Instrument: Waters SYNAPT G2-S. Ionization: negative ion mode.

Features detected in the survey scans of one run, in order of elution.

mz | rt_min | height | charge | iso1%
708.524 | 11.76 | 7.4e2 | - | -
439.378 | 11.76 | 7.3e2 | - | -
419.238 | 11.76 | 6.4e2 | - | -
178.051 | 11.76 | 5.7e2 | - | -
305.247 | 11.76 | 5.1e2 | - | -
241.010 | 11.76 | 4.9e2 | - | -
411.347 | 11.78 | 1.5e3 | 1 | 26
383.315 | 11.78 | 1.4e3 | - | -
242.176 | 11.78 | 1.1e3 | - | -
173.082 | 11.78 | 8.2e2 | - | -
305.081 | 11.78 | 7.6e2 | - | -
208.013 | 11.78 | 6.0e2 | - | -
667.512 | 11.78 | 5.3e2 | - | -
341.223 | 11.78 | 4.5e2 | - | -
337.235 | 11.78 | 4.0e2 | - | -
919.705 | 11.79 | 1.9e3 | - | -
311.205 | 11.79 | 1.9e3 | - | -
195.064 | 11.79 | 7.9e2 | - | -
244.083 | 11.79 | 6.2e2 | - | -
338.208 | 11.79 | 5.9e2 | - | -
759.042 | 11.79 | 4.5e2 | - | -
345.053 | 11.79 | 4.2e2 | - | -
909.679 | 11.81 | 7.7e2 | - | -
405.265 | 11.81 | 5.8e2 | - | -
304.076 | 11.81 | 5.4e2 | - | -
912.675 | 11.81 | 4.8e2 | - | -
199.098 | 11.81 | 4.5e2 | - | -
351.044 | 11.83 | 1.7e3 | - | -
186.114 | 11.83 | 6.0e2 | - | -
353.305 | 11.83 | 5.7e2 | - | -
262.093 | 11.83 | 5.2e2 | - | -
295.173 | 11.83 | 4.7e2 | - | -
316.001 | 11.85 | 6.3e2 | - | -
989.787 | 11.85 | 5.5e2 | - | -
340.287 | 11.85 | 5.3e2 | - | -
333.137 | 11.85 | 4.3e2 | - | -
440.996 | 11.85 | 4.2e2 | - | -
216.989 | 11.86 | 1.2e3 | - | -
434.195 | 11.86 | 7.3e2 | - | -
472.335 | 11.86 | 5.0e2 | - | -
253.029 | 11.86 | 5.0e2 | - | -
479.068 | 11.88 | 1.5e3 | - | -
130.993 | 11.88 | 7.5e2 | - | -
292.983 | 11.88 | 6.4e2 | - | -
431.315 | 11.88 | 5.9e2 | - | -
187.000 | 11.88 | 4.5e2 | - | -
635.375 | 11.90 | 1.1e3 | - | -
583.384 | 11.90 | 7.1e2 | - | -
658.221 | 11.90 | 7.0e2 | - | -
415.056 | 11.90 | 6.9e2 | - | -
167.975 | 11.90 | 5.3e2 | - | -
551.029 | 11.90 | 4.0e2 | - | -
469.027 | 11.93 | 9.2e2 | - | -
805.619 | 11.93 | 8.9e2 | - | -
121.030 | 11.93 | 8.7e2 | - | -
173.023 | 11.93 | 4.9e2 | - | -
239.061 | 11.93 | 4.9e2 | - | -
341.219 | 11.93 | 4.3e2 | - | -
920.707 | 11.94 | 1.8e3 | 1 | 57
793.062 | 11.94 | 1.1e3 | - | -
510.173 | 11.94 | 7.0e2 | - | -
343.212 | 11.94 | 6.2e2 | - | -
89.025 | 11.94 | 5.7e2 | - | -
96.960 | 11.94 | 4.8e2 | - | -
546.325 | 11.94 | 4.4e2 | - | -
299.186 | 11.94 | 4.2e2 | - | -
342.007 | 11.96 | 1.1e3 | - | -
315.182 | 11.96 | 7.9e2 | - | -
476.173 | 11.96 | 5.4e2 | - | -
337.164 | 11.96 | 5.1e2 | - | -
279.985 | 11.96 | 4.9e2 | - | -
683.503 | 11.98 | 1.2e3 | - | -
476.199 | 11.98 | 1.0e3 | - | -
807.078 | 11.98 | 9.4e2 | - | -
267.143 | 11.98 | 6.1e2 | - | -
429.072 | 11.98 | 5.3e2 | - | -
283.000 | 11.98 | 5.1e2 | - | -
125.097 | 11.98 | 4.4e2 | - | -
483.043 | 11.98 | 4.4e2 | - | -
422.940 | 11.98 | 4.2e2 | - | -
367.214 | 11.98 | 4.2e2 | - | -
353.163 | 11.99 | 1.7e3 | - | -
391.207 | 11.99 | 1.5e3 | - | -
323.013 | 11.99 | 1.4e3 | - | -
587.504 | 11.99 | 1.3e3 | - | -
340.209 | 11.99 | 1.3e3 | - | -
459.194 | 11.99 | 1.1e3 | - | -
910.679 | 11.99 | 8.1e2 | - | -
467.408 | 11.99 | 6.4e2 | - | -
627.407 | 11.99 | 6.3e2 | - | -
403.162 | 11.99 | 6.2e2 | - | -
570.370 | 11.99 | 4.5e2 | - | -
285.243 | 11.99 | 4.5e2 | - | -
465.052 | 12.01 | 1.4e3 | - | -
379.075 | 12.03 | 1.8e3 | - | -
515.049 | 12.03 | 4.9e2 | - | -
305.022 | 12.03 | 4.4e2 | - | -
280.022 | 12.03 | 4.3e2 | - | -
417.221 | 12.05 | 1.3e3 | - | -
257.002 | 12.05 | 6.4e2 | - | -
